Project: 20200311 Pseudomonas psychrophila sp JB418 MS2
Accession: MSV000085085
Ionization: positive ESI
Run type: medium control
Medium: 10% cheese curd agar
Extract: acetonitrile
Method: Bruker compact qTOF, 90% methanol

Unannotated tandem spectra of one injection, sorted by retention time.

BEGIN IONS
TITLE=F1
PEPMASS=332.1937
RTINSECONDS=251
156.1124 27
170.0233 12
172.8593 14
175.1181 27
183.1177 25
197.9255 12
201.1232 100
204.8926 12
218.8594 15
223.1608 12
242.1306 13
253.1712 21
254.8785 12
271.1930 16
288.2079 42
305.1585 21
305.2006 16
322.1919 20
END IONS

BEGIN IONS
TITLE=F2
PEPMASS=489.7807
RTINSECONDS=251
167.0846 12
173.1347 28
198.1267 8
201.1214 18
202.1266 7
211.1552 11
226.1184 22
227.1109 12
229.1536 75
230.1743 11
305.1558 12
313.1885 10
326.2078 100
327.2253 22
340.1658 40
425.2467 16
453.2529 43
454.2474 8
END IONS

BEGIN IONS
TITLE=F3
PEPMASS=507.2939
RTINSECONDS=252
158.1220 94
159.1238 19
166.0822 15
173.1511 12
175.1183 23
186.1122 49
200.1446 11
216.0936 12
235.8208 10
253.1604 37
305.1649 23
325.2044 10
360.2226 100
360.2928 22
361.2337 20
368.6958 11
383.6728 10
435.2689 13
END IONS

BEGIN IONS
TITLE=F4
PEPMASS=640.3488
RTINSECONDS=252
150.0958 31
156.1084 28
180.0992 45
200.1420 34
216.0979 26
216.1210 42
242.1472 51
260.1570 72
275.1834 33
293.2015 27
372.1820 31
391.6990 32
598.3312 88
598.8212 67
599.3511 27
604.8209 25
613.3256 100
613.8314 57
END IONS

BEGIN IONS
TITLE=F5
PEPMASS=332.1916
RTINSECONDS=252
155.1209 17
175.1197 29
185.1061 14
185.1382 12
201.1213 56
202.1266 14
218.8646 16
236.8946 17
253.1626 32
259.9142 13
262.1481 17
270.1946 15
271.1805 13
288.2086 100
290.9856 25
296.2175 13
305.1657 18
322.1961 29
END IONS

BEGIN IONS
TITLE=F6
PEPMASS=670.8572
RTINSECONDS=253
155.0836 35
173.1279 84
183.1640 15
199.1059 27
201.1237 85
217.1322 20
219.1511 71
245.1327 19
247.1465 32
247.1612 27
300.1915 100
318.1823 16
439.7219 31
463.2621 18
521.2454 16
521.2842 23
560.2850 15
634.3414 18
END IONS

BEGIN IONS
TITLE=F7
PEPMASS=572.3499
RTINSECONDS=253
155.0832 21
169.1348 82
185.1672 23
197.1274 37
199.1098 33
213.1599 34
217.1325 60
219.1494 46
220.1460 31
245.1296 55
247.1429 42
337.2122 22
360.1917 28
365.2073 20
473.2739 100
474.2634 22
474.3087 35
520.2916 28
END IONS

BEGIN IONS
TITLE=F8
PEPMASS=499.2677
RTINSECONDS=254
169.0967 26
169.1203 17
190.8751 13
199.1063 16
201.1252 25
217.1317 41
219.1523 100
220.1519 12
227.0965 18
240.1357 11
247.1427 87
248.1462 20
318.1717 14
400.7167 13
416.8982 15
459.2427 13
461.1987 12
467.2596 19
END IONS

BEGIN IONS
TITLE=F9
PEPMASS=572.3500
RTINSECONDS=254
156.0765 21
169.0951 26
169.1338 58
185.1648 26
197.1269 25
199.1155 24
213.1622 27
217.1337 83
219.1485 53
220.1516 23
227.1022 47
245.1363 31
247.1446 22
279.1629 20
342.1898 21
376.2229 52
473.2704 100
474.2722 23
END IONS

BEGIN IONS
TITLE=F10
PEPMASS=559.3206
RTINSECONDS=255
157.0610 9
185.1662 100
186.1686 18
199.0667 7
200.1341 10
213.1586 67
216.0945 16
226.0830 8
228.1361 13
244.0928 13
322.1864 16
327.2097 13
357.1683 10
435.2719 25
436.2766 7
453.2478 7
509.7900 7
548.3575 9
END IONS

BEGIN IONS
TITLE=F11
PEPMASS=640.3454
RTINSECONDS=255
150.0920 75
180.1004 55
198.1137 31
212.1306 21
213.1594 19
216.1242 36
244.0881 33
275.1761 19
291.1759 23
303.1721 37
598.3179 77
598.8206 71
599.3303 20
599.8336 18
604.8194 23
613.3373 100
613.8316 79
614.3484 32
END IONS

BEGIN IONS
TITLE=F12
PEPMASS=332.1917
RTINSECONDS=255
155.1178 24
156.1180 10
162.8781 10
166.0969 13
175.1202 27
185.1036 12
201.1223 86
208.8837 9
253.1678 52
263.1491 19
270.2179 16
280.1718 11
288.1307 10
288.2043 100
289.2060 10
305.1652 37
306.1812 13
322.1896 21
END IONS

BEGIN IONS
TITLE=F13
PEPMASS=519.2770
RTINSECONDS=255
155.0818 48
169.1331 68
181.0977 100
226.1540 27
292.1257 92
293.1436 26
326.1701 33
326.2018 24
342.2107 30
365.6788 36
385.2167 64
385.7252 37
413.7303 51
414.2420 25
421.1736 95
510.7942 41
516.7650 26
517.2487 28
END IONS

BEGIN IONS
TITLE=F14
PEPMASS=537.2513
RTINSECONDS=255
147.0502 21
147.0716 12
158.0948 15
169.1342 23
175.1176 11
181.1002 55
182.0978 12
202.0921 14
241.0837 13
268.1141 13
275.0993 26
276.0354 13
292.1355 68
306.0791 11
325.0983 11
531.9075 16
532.3230 11
537.2442 100
END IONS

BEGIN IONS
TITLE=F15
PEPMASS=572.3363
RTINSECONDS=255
169.0933 34
169.1334 57
186.1289 17
197.1277 42
217.1349 100
218.1308 17
219.1492 68
227.1048 36
240.1332 22
245.1294 53
246.1356 19
247.1442 43
326.1699 25
333.1962 21
376.2293 19
473.2709 99
474.2674 23
474.2957 28
END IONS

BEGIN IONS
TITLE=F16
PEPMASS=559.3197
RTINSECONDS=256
157.0618 9
166.0839 7
181.0652 7
183.1133 7
185.1649 100
186.1670 14
199.0697 8
200.1431 10
213.1589 51
216.0981 12
226.0849 10
228.1311 9
244.0899 9
322.1891 15
327.1985 16
435.2695 9
453.2452 7
509.7838 7
END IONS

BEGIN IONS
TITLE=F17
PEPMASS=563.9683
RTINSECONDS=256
150.0581 17
183.1486 19
186.1246 16
199.1104 28
205.0993 23
217.1440 35
219.1515 100
220.1478 29
227.1027 49
245.1214 19
247.1430 62
248.1529 15
318.1782 41
415.2417 18
481.9280 25
499.6524 16
560.8435 23
561.3143 17
END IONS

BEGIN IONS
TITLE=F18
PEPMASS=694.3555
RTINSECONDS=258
145.0487 15
169.0974 24
183.1137 16
192.1039 16
199.1124 26
201.1224 28
213.0836 23
217.1365 23
219.1489 100
227.1009 27
227.1397 20
231.1507 22
247.1485 63
250.1696 17
411.1494 18
519.4937 16
554.2873 17
629.3927 17
END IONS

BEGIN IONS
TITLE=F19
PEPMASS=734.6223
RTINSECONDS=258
150.0923 36
180.0995 29
197.0957 27
198.1110 46
213.1221 47
216.1256 42
217.1303 61
219.1504 96
227.1098 36
244.1332 49
245.1260 34
247.1505 100
248.1516 37
295.1619 32
318.1873 54
530.2750 26
630.3561 42
698.3667 27
END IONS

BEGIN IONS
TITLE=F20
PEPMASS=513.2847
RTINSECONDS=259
171.1517 41
183.1550 15
195.1140 17
197.1621 14
199.1478 29
215.9643 17
217.1299 16
227.1093 16
229.8013 16
245.1138 100
246.1155 26
247.1116 19
300.1121 14
357.1728 18
371.3997 19
402.6706 14
435.2484 16
455.2564 28
END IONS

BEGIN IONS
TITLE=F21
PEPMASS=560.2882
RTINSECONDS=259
181.0647 11
183.1150 13
185.1657 100
186.1725 10
200.1393 12
213.1600 88
216.0957 15
226.0785 13
244.0913 21
244.1267 31
322.1844 18
435.2711 15
453.2448 12
453.7405 10
476.7808 18
477.2732 11
509.7860 14
550.8090 15
END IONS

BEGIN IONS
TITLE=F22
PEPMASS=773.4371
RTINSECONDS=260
166.0908 29
175.1257 29
181.0700 38
202.1444 34
226.0922 32
234.1133 29
247.1481 40
253.1674 31
305.1517 40
339.1642 100
340.1707 44
395.2114 28
407.2245 47
418.2439 31
566.8951 29
574.9911 41
608.3712 39
626.3609 58
END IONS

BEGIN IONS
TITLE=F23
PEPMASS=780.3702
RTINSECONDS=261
146.0616 33
181.0982 12
183.1108 16
183.1451 14
188.0723 79
189.0732 14
205.0976 100
206.1036 22
211.1430 41
212.0956 15
261.1283 14
291.1671 15
292.1359 12
415.2274 64
416.2465 26
421.1720 13
671.2474 14
778.4028 15
END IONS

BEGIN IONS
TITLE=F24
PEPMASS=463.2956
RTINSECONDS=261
167.0648 9
176.1255 9
191.1187 100
191.1512 11
195.1157 13
208.0494 12
219.1129 34
227.0227 9
245.1919 12
281.0475 14
305.1576 10
321.9902 9
324.9256 12
327.8216 9
346.4099 11
356.8801 10
410.7358 9
437.1864 10
END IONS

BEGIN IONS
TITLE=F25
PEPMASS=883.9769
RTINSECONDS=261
147.0824 12
155.0832 25
162.0999 11
173.1328 56
183.1479 14
201.1231 70
217.1332 21
235.1453 19
244.1302 100
244.1715 14
245.1268 29
252.1213 12
263.1349 12
300.1919 62
300.2263 19
301.1930 19
341.1011 12
408.1966 15
END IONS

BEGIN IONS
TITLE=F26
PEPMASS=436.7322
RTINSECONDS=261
156.1097 23
183.1134 67
201.1247 58
212.1217 27
253.1714 35
256.0834 23
295.6810 63
296.1777 42
305.1583 38
306.1641 34
313.6872 100
314.1894 23
314.6915 26
322.1848 81
337.7027 28
338.1751 24
341.1397 24
401.2958 54
END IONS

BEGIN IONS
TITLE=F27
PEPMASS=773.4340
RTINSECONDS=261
166.0915 8
181.0604 17
184.1249 7
195.1345 8
219.1489 11
230.1131 9
245.2046 8
247.1383 8
291.0518 9
305.1697 9
339.1655 12
407.2299 8
440.7207 8
626.3572 19
627.3530 12
643.3528 8
646.3605 8
773.4242 100
END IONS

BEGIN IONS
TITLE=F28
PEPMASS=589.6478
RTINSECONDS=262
147.0831 27
155.0814 10
173.1284 57
174.1323 12
201.1233 45
205.0984 10
217.1295 13
244.1294 100
245.1329 17
300.1941 22
300.2219 14
337.2219 12
408.1942 10
425.5152 9
451.6605 17
451.7175 9
455.8710 10
474.2509 10
END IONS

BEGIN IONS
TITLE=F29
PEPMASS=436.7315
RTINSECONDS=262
145.0507 20
166.0902 29
183.1136 28
199.1792 19
201.1219 34
270.0217 25
288.2093 25
295.6830 100
296.1907 39
305.1601 33
313.6837 99
314.1819 32
314.2120 25
322.1857 61
323.1905 19
328.6886 33
337.6921 29
401.2798 28
END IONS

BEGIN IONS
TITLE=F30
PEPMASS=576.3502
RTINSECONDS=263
159.0883 18
167.1025 16
185.1641 80
186.1694 18
203.0070 17
213.1583 32
229.1542 100
230.1492 33
382.2418 17
404.7208 42
404.7565 25
441.7528 21
443.7906 22
445.8513 21
448.2856 21
461.7784 19
470.2697 33
493.2569 18
END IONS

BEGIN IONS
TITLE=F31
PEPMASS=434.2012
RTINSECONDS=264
175.1163 38
183.1116 85
201.1230 98
253.1582 21
254.0612 31
272.0634 28
288.2018 21
295.6823 100
313.6883 79
322.1908 65
337.6929 32
356.2072 20
368.1121 88
377.1295 41
401.2844 20
414.6730 27
423.2014 27
428.1970 45
END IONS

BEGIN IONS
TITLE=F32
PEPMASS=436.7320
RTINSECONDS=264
145.0506 46
155.9729 41
183.1114 80
201.1249 69
206.0165 40
211.1101 36
253.1623 61
288.2032 84
295.6832 68
296.1865 72
313.6874 100
314.1862 45
322.1868 84
349.0312 35
368.1166 62
376.2405 37
381.1372 40
384.1255 34
END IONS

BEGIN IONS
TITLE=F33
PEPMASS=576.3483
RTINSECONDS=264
155.0826 23
185.1683 54
186.1684 26
187.1471 8
213.1578 36
229.1555 100
230.1592 12
231.1683 11
254.1524 11
270.1786 12
337.2322 11
404.7228 28
441.7681 11
447.7630 9
448.2862 8
462.2586 10
470.2671 14
517.8138 10
END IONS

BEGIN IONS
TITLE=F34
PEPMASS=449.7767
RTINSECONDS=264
151.0986 45
154.0950 30
155.0831 43
169.1097 49
169.1238 39
170.1093 33
183.1152 30
214.1373 30
231.1757 100
232.1757 38
240.2172 31
278.1513 95
342.1788 32
347.8754 41
373.0790 29
387.7259 31
415.4993 31
430.2916 45
END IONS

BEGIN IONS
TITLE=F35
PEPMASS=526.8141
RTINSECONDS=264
155.0831 26
183.1475 28
229.1320 18
331.2113 20
331.6914 20
342.2311 26
342.2708 17
356.1953 19
390.7350 48
391.2290 39
404.7186 100
404.7660 58
405.2286 36
405.7198 23
447.2622 29
447.2899 20
461.2735 20
461.7645 22
END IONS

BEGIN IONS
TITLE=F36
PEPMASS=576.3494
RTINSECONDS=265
155.0834 14
169.1081 10
169.1327 15
183.1486 12
185.1662 90
213.1600 63
214.1662 14
229.1556 100
230.1584 32
231.1730 26
270.1804 14
404.7230 35
405.2247 26
441.7616 20
461.2762 18
461.7612 10
470.2787 15
527.3156 10
END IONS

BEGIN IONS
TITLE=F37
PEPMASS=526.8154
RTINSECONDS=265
155.0868 22
183.1526 26
211.1441 19
212.1406 13
229.1489 16
254.1523 13
331.2003 14
342.2322 29
390.7236 19
391.2252 29
401.8653 13
404.7228 100
405.2222 69
405.7390 14
408.6942 13
447.2762 30
447.7612 16
483.6635 13
END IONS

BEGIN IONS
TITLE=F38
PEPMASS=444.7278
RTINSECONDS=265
155.1162 26
183.1204 16
185.1074 31
199.0708 84
200.1418 30
227.0709 100
253.1642 21
288.1989 19
296.2021 15
305.1631 26
314.6683 29
322.1836 79
323.1871 16
341.1080 34
341.1358 26
349.1513 19
435.2765 60
436.2816 19
END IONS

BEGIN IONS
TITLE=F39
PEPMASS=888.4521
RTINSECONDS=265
153.0669 14
155.0880 11
155.1199 10
167.0794 14
181.0599 10
192.1101 15
212.0986 15
227.0730 17
227.1192 10
244.1243 9
341.1060 17
426.1991 17
454.1830 17
721.7083 10
723.3582 12
741.4080 19
806.1163 9
888.4557 100
END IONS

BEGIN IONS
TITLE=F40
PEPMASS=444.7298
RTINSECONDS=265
155.1185 19
183.1143 22
199.0716 69
200.1433 20
227.0660 93
228.0679 18
228.1273 14
228.1612 16
232.1371 21
253.1655 16
270.1911 17
288.2107 15
314.6700 43
322.1860 58
323.1963 29
341.1139 23
435.2703 100
436.2922 20
END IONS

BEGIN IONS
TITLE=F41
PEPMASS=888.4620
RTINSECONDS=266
155.0812 18
155.1238 12
203.0925 9
212.1106 10
217.1298 13
227.0723 11
233.1642 9
236.1378 9
289.1996 10
454.1788 25
600.8221 10
657.3742 11
659.7088 13
710.7848 10
737.2820 10
741.3974 19
742.5146 16
888.4510 100
END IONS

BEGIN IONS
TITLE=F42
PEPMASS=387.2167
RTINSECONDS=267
155.0809 8
155.1157 7
166.0870 9
175.1195 18
181.0684 12
185.1046 15
226.0784 15
253.1639 22
254.1725 8
263.1472 7
270.1934 7
288.2021 28
294.1453 47
305.1657 31
314.6787 6
322.1855 100
323.1782 13
339.1657 7
END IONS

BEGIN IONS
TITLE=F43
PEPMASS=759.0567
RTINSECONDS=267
169.1013 13
186.1201 15
188.0696 16
189.1151 16
199.1120 26
219.1483 54
220.1516 14
227.1004 53
228.1188 15
235.1255 13
247.1424 100
247.1853 13
248.1413 27
318.1751 59
319.1759 17
452.0192 13
571.3090 17
658.7979 15
END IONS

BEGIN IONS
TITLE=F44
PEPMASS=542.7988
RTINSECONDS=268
169.1317 16
170.1355 9
197.1274 28
199.0986 8
236.0526 8
238.9115 7
263.1468 21
264.1306 7
331.1543 8
360.1897 100
360.2377 12
361.1946 9
430.2226 9
441.1656 9
441.7054 9
482.1639 9
485.2455 9
527.2914 8
END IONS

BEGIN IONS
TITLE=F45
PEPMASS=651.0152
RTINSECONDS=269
159.0977 20
161.1099 16
169.1037 29
199.1096 36
201.1231 37
217.1349 26
219.1469 100
230.1141 20
247.1453 78
251.1527 17
281.1043 18
318.1887 19
477.2564 17
504.7561 17
512.4095 21
545.2756 23
568.6370 29
569.2975 25
END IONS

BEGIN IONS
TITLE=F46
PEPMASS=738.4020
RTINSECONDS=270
213.1258 30
231.1698 80
245.1289 40
263.1352 29
332.1671 24
441.3030 50
500.2671 76
500.7739 25
515.2746 71
515.7680 31
516.2710 32
571.8140 40
572.3163 27
615.3631 100
615.8486 58
630.3630 84
630.8610 41
631.3584 35
END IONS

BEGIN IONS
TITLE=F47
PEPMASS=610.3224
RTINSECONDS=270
155.0876 30
183.1296 43
183.1576 31
213.0857 29
219.1196 26
227.1125 23
230.1133 59
244.1383 30
245.1860 47
246.1902 43
255.1053 29
272.1375 41
301.1550 31
302.1763 23
379.1829 75
379.6873 40
414.7092 100
415.1952 49
END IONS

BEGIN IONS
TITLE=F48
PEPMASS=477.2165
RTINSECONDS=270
169.1334 16
197.1246 12
213.1134 12
214.9641 11
225.0837 19
264.0909 13
267.0621 11
283.1090 16
311.0992 12
354.0564 12
386.8661 11
397.1955 100
397.8557 26
399.8570 11
426.6918 11
441.1919 38
449.2119 15
449.5252 21
END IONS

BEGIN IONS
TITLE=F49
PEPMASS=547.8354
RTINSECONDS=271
169.1361 12
211.1436 33
231.1692 16
239.1607 17
325.2375 16
350.8411 11
353.2368 16
362.2104 15
362.7125 14
376.2137 92
376.7137 100
376.7589 14
377.2295 17
418.7610 24
432.7568 30
433.2571 38
441.3073 14
489.3027 14
END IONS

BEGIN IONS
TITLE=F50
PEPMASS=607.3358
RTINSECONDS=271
155.0784 17
185.1649 7
213.0883 15
213.1538 11
217.1328 7
230.1122 100
231.1127 16
244.1423 7
272.1385 13
315.1542 9
337.2234 7
361.7253 8
365.2098 8
365.2452 8
366.2144 8
414.7007 16
438.1280 7
536.3370 7
END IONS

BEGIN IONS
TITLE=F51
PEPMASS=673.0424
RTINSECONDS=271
183.1475 12
188.0694 13
205.1029 5
207.1150 8
212.0976 15
217.1363 41
221.0899 7
230.1139 7
279.1635 12
342.1744 5
376.2247 6
473.2757 100
474.2814 24
474.3272 16
475.2803 6
670.3726 5
671.4016 11
671.4456 7
END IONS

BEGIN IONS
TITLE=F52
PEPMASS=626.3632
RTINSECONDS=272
156.1015 26
166.0870 27
181.0724 24
183.1111 33
191.1201 52
197.1248 27
199.1776 29
200.1951 33
201.1264 92
211.1141 29
219.1176 74
229.1204 65
229.1562 34
253.1681 39
271.1791 50
272.1729 31
512.3227 100
513.3195 49
END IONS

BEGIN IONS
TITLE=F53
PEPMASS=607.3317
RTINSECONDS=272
155.0871 10
181.0018 6
213.0904 16
213.1642 14
230.1148 100
231.1097 13
245.1307 10
326.1609 7
330.6800 6
332.7642 9
337.2211 12
365.2301 9
379.1771 8
399.2473 6
400.2198 9
520.2825 7
528.8544 9
594.3242 9
END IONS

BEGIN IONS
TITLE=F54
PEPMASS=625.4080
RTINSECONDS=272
188.0724 8
199.1857 9
201.1234 37
209.0616 8
213.0066 8
219.1186 17
219.1429 9
227.1733 8
228.1334 11
229.1191 14
253.1686 14
271.1732 9
366.2486 8
374.8050 8
512.3220 53
513.3074 13
514.3058 9
625.4070 100
END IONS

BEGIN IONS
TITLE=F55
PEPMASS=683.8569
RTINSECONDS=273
169.1329 40
197.1285 17
199.1093 15
219.1475 100
245.1315 34
247.1446 82
248.1592 36
302.1494 15
318.1844 20
338.1442 53
338.8586 15
409.2011 21
437.2142 36
525.7615 20
526.2916 17
550.2789 24
560.8008 16
568.3505 16
END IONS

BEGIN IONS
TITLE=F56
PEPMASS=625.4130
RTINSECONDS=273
175.1187 21
183.1240 15
201.1298 26
229.1270 15
235.1375 13
245.1225 12
253.1853 27
312.0077 13
338.2237 13
392.4373 14
396.2923 13
406.8722 15
494.3154 23
512.3025 20
512.3345 39
513.3369 12
523.2636 13
625.4056 100
END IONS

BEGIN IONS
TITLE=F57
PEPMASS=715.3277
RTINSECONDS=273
169.1380 19
181.0915 25
213.0892 22
221.0954 23
223.0489 22
244.1252 21
245.1031 20
259.0722 18
266.1014 20
290.0722 18
324.1996 18
328.0829 21
463.1882 19
556.4608 18
557.8793 19
558.0958 20
706.8307 31
715.3287 100
END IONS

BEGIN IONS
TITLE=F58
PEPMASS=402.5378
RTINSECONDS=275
178.1330 41
178.1565 41
183.1434 26
196.0704 30
204.0668 28
210.0774 42
217.0095 25
223.1555 37
229.1525 53
251.1494 100
291.9869 28
316.8151 34
317.1547 37
326.9455 23
336.1087 30
359.7144 23
383.1555 35
396.2054 28
END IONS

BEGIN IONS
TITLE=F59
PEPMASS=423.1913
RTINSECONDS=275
183.2213 28
185.1678 100
230.1085 75
231.1192 54
269.0564 30
302.8221 31
307.0759 29
310.6796 31
323.0134 32
339.2059 34
353.8540 28
399.6715 54
400.1667 37
400.1995 47
400.6634 37
401.1625 33
407.6551 32
421.2366 47
END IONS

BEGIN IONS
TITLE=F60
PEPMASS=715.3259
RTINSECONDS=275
167.0844 17
168.0843 17
169.1231 28
239.0597 16
241.0857 16
245.2198 14
336.0755 24
368.1404 15
471.1230 14
573.7975 17
595.2791 14
595.3322 15
635.3642 14
648.7937 18
658.3041 20
706.8122 14
713.4174 15
715.3261 100
END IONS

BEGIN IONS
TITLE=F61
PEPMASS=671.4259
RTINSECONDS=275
162.0996 7
171.1453 5
195.1126 8
199.1497 11
217.1375 16
245.1265 15
279.1635 9
280.1754 6
342.1800 8
360.1923 6
376.2100 18
376.2791 6
377.2284 9
473.2743 100
474.2737 27
475.2726 6
516.2174 6
604.8537 6
END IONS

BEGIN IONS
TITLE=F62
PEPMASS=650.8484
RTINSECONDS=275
155.0909 12
163.1507 13
173.1266 25
174.1140 11
183.1591 17
184.0091 12
201.1254 45
213.0949 21
213.1464 13
217.1363 13
226.1252 12
230.1156 100
300.1900 45
300.2281 12
337.2149 37
365.1745 15
365.2159 23
594.3408 12
END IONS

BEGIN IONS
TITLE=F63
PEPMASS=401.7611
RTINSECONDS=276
178.1394 22
183.1488 22
206.1329 11
211.1444 25
217.1511 10
218.0798 8
223.1565 34
229.1563 23
230.1526 7
245.1883 7
251.1496 100
252.1555 21
308.1879 10
348.2033 6
364.2291 8
365.2337 6
376.1933 16
383.1578 12
END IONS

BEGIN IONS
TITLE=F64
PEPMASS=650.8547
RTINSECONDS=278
155.0810 19
173.1311 46
183.1550 14
201.1231 55
213.0901 14
230.1132 100
231.1175 12
245.1370 14
252.1273 10
300.1934 37
324.2035 10
337.2222 11
365.2237 13
463.2514 14
582.5046 9
594.3045 16
594.3414 13
609.3369 13
END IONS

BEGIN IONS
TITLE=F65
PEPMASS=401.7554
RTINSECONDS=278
178.1317 27
183.1561 19
211.1434 33
212.1548 16
217.9710 12
223.1518 30
224.0842 11
229.1572 33
231.1645 11
246.0405 14
251.1509 100
252.1586 32
331.1752 11
364.2299 15
365.2716 12
376.1939 16
376.2220 17
386.2740 11
END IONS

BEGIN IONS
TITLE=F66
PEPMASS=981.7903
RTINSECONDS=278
146.0686 14
167.0793 14
183.1516 21
185.0928 18
188.0713 19
189.0819 10
192.1007 13
205.0981 26
211.1448 16
212.1046 15
217.0838 12
256.1280 10
318.1757 8
334.1361 8
415.2328 100
416.2380 22
417.2296 10
605.2482 8
END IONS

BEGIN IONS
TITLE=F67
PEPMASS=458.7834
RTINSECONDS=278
178.1314 11
181.1444 9
183.1487 10
207.1145 9
223.0511 9
223.1660 13
223.2085 9
229.1545 100
230.1552 9
233.1411 21
251.1506 12
274.1752 9
365.1955 38
366.1883 12
366.2132 15
368.0224 10
386.2008 10
433.2474 14
END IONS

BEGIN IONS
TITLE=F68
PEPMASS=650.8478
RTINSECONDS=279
173.1275 16
201.1226 23
213.0873 6
217.1332 4
230.1145 100
231.1162 19
232.1259 3
300.1903 25
301.1942 6
337.2236 12
365.2173 10
366.2223 5
463.2607 5
594.3185 10
594.3870 4
609.3516 7
END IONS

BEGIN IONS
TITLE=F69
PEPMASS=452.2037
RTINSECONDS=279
166.0834 21
173.1272 100
201.1207 22
214.0930 14
230.1168 12
233.8414 12
238.0401 16
244.1142 14
245.1339 29
258.0751 14
271.8959 13
320.7796 15
356.0665 14
371.1370 12
388.1765 18
449.1983 39
449.7066 15
450.2122 17
END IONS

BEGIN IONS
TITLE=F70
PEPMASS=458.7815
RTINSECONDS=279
155.1200 19
159.0588 10
194.1221 10
195.8339 9
202.0990 9
223.1519 9
229.1563 100
230.1533 13
233.1430 14
237.1227 10
305.7502 9
313.8652 9
325.1850 13
365.1905 27
365.2473 12
371.1763 9
374.4261 9
396.4504 9
END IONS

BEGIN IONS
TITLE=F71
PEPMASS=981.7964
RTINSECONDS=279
146.0695 7
167.0815 7
179.1228 7
183.1483 41
184.1555 6
188.0711 34
205.0994 30
207.1117 11
211.1436 11
212.1037 26
238.1188 6
240.1313 7
256.1329 8
268.1541 7
415.2331 100
416.2381 24
534.2230 6
546.2795 6
END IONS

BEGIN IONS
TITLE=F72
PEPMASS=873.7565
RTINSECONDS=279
146.0659 22
159.0928 17
167.0797 29
169.1004 26
181.1249 14
183.1552 61
184.1461 19
186.1349 15
188.0685 62
205.0960 83
207.1114 43
211.1490 15
212.0986 15
235.0049 16
314.1451 17
415.2359 100
416.2393 62
534.2305 16
END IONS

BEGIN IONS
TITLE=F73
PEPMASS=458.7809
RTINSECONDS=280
155.1176 7
164.9837 5
178.1464 5
223.1519 8
229.1558 100
229.2068 5
230.1574 10
233.1387 9
251.1446 8
285.1967 5
347.1905 5
356.8514 5
365.1945 36
366.1775 6
366.2047 6
371.3898 5
401.2931 5
405.8350 5
END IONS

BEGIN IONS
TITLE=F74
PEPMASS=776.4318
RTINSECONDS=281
167.0791 22
169.1348 57
195.1182 16
197.1250 21
197.1591 17
199.1099 29
217.1373 24
230.1183 23
245.1174 100
246.1176 24
331.1603 20
355.1543 16
395.2533 20
395.2858 15
510.7521 16
583.3325 37
584.3278 17
725.4329 58
END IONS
